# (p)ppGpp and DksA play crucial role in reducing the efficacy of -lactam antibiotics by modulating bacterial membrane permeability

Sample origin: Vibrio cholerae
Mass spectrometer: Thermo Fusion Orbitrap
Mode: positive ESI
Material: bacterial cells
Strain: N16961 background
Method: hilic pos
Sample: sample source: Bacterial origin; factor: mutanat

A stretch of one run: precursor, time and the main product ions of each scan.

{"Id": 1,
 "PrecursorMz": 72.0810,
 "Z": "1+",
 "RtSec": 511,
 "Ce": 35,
 "peak_list": {"72.081": 100, "59.188": 2, "63.414": 2, "59.164": 1, "68.197": 1, "51.632": 1, "50.409": 1}}

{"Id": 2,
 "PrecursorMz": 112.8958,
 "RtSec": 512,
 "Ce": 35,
 "peak_list": {"72.081": 100, "70.066": 73, "112.896": 40, "78.031": 29, "84.016": 26}}

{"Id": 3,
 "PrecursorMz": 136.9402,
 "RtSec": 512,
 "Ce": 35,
 "peak_list": {"81.070": 100, "87.938": 57, "101.920": 52}}

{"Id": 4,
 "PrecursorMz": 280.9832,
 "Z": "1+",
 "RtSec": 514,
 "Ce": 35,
 "peak_list": {"112.896": 100, "207.052": 54, "223.025": 25, "149.024": 22, "276.052": 19, "72.079": 19, "182.052": 19, "141.925": 18, "138.080": 17, "82.990": 16}}

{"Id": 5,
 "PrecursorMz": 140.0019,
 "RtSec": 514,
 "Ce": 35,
 "peak_list": {"69.034": 100, "50.924": 64, "98.976": 63}}

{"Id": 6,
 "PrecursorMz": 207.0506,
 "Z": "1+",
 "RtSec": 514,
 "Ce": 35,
 "peak_list": {"114.967": 100, "116.850": 91, "83.981": 84, "57.904": 73}}

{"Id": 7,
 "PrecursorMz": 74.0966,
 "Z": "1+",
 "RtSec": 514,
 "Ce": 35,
 "peak_list": {"74.097": 100, "65.113": 17}}

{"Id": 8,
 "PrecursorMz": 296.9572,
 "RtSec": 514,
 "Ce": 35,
 "peak_list": {"112.896": 100, "223.025": 83, "252.197": 67, "160.902": 62, "116.053": 60, "149.993": 44, "150.000": 43, "196.134": 35, "80.050": 35, "58.065": 34}}

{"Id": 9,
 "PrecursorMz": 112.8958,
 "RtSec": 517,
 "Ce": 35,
 "peak_list": {"70.066": 100, "72.081": 37, "74.956": 17, "85.909": 17}}

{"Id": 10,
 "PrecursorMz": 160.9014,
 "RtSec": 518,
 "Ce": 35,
 "peak_list": {"72.081": 100, "160.902": 95, "84.081": 55, "122.983": 34, "121.026": 30}}

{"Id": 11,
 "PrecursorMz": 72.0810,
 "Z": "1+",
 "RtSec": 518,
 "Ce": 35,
 "peak_list": {"72.081": 100, "50.055": 2, "55.994": 2}}

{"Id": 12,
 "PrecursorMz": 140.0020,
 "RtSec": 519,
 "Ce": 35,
 "peak_list": {"69.034": 100, "95.944": 33, "56.066": 32}}

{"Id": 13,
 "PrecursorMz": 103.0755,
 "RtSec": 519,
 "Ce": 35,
 "peak_list": {"86.097": 100, "69.070": 15, "67.055": 14, "85.065": 14}}

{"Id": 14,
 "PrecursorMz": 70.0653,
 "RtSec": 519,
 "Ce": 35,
 "peak_list": {"70.066": 100, "64.000": 21, "66.564": 19, "53.320": 18, "52.669": 16}}

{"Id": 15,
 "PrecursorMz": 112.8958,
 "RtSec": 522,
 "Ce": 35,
 "peak_list": {"70.065": 100, "72.081": 45, "103.047": 30, "67.893": 26}}

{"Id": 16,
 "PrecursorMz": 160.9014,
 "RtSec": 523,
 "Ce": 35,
 "peak_list": {"160.902": 100, "72.088": 36, "93.049": 31, "54.037": 28}}

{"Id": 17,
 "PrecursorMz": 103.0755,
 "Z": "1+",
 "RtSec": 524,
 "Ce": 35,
 "peak_list": {"86.097": 100, "69.070": 24, "89.016": 11, "100.871": 11}}

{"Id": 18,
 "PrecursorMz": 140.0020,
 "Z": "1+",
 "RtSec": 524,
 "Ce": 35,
 "peak_list": {"69.034": 100, "130.813": 56, "136.660": 53, "124.557": 52, "52.699": 48, "110.232": 44, "58.770": 43, "53.604": 43}}

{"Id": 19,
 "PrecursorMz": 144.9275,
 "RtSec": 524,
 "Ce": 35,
 "peak_list": {"86.060": 100, "58.065": 37, "89.509": 27, "87.438": 22, "64.452": 21, "58.067": 21}}

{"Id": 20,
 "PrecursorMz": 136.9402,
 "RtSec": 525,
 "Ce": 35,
 "peak_list": {"81.070": 100}}

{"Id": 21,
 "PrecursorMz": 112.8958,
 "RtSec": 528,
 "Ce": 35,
 "peak_list": {"72.081": 100, "112.896": 85, "70.065": 74, "90.960": 54, "89.080": 54, "59.056": 51, "53.030": 50, "59.903": 48}}

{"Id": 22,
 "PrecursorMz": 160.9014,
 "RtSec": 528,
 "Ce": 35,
 "peak_list": {"160.902": 100, "103.187": 31, "94.537": 31, "88.591": 28, "88.992": 28, "97.757": 27}}

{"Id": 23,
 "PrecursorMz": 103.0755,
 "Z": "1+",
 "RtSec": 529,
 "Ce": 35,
 "peak_list": {"86.097": 100, "78.902": 8, "60.590": 8, "72.491": 7, "52.846": 7, "79.429": 7, "51.361": 7, "59.501": 7, "72.792": 7, "94.928": 7}}

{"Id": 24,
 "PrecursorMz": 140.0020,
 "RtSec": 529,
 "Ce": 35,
 "peak_list": {"69.034": 100, "51.053": 41, "121.067": 40, "113.147": 38, "51.047": 37}}

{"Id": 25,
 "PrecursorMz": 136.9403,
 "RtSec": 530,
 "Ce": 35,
 "peak_list": {"81.070": 100, "60.398": 67, "50.491": 56, "79.559": 56, "55.471": 55, "95.086": 53}}

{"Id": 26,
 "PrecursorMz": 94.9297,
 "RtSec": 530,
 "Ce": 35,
 "peak_list": {"81.654": 100, "81.322": 91, "62.214": 91, "92.811": 91, "52.706": 84, "67.715": 83, "58.660": 82, "63.943": 79, "52.905": 76}}

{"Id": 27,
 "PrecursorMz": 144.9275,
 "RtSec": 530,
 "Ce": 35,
 "peak_list": {"86.060": 100, "72.045": 70, "70.027": 57, "124.912": 56}}

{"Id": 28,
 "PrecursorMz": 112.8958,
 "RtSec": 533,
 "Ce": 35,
 "peak_list": {"72.081": 100, "112.896": 92, "70.065": 68}}

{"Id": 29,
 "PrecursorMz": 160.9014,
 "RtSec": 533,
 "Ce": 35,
 "peak_list": {"160.902": 100, "72.048": 39, "144.091": 36, "122.008": 34}}

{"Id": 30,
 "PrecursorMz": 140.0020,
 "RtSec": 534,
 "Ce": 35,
 "peak_list": {"69.034": 100, "77.211": 47, "85.082": 41, "51.608": 41, "99.574": 40, "94.637": 37}}
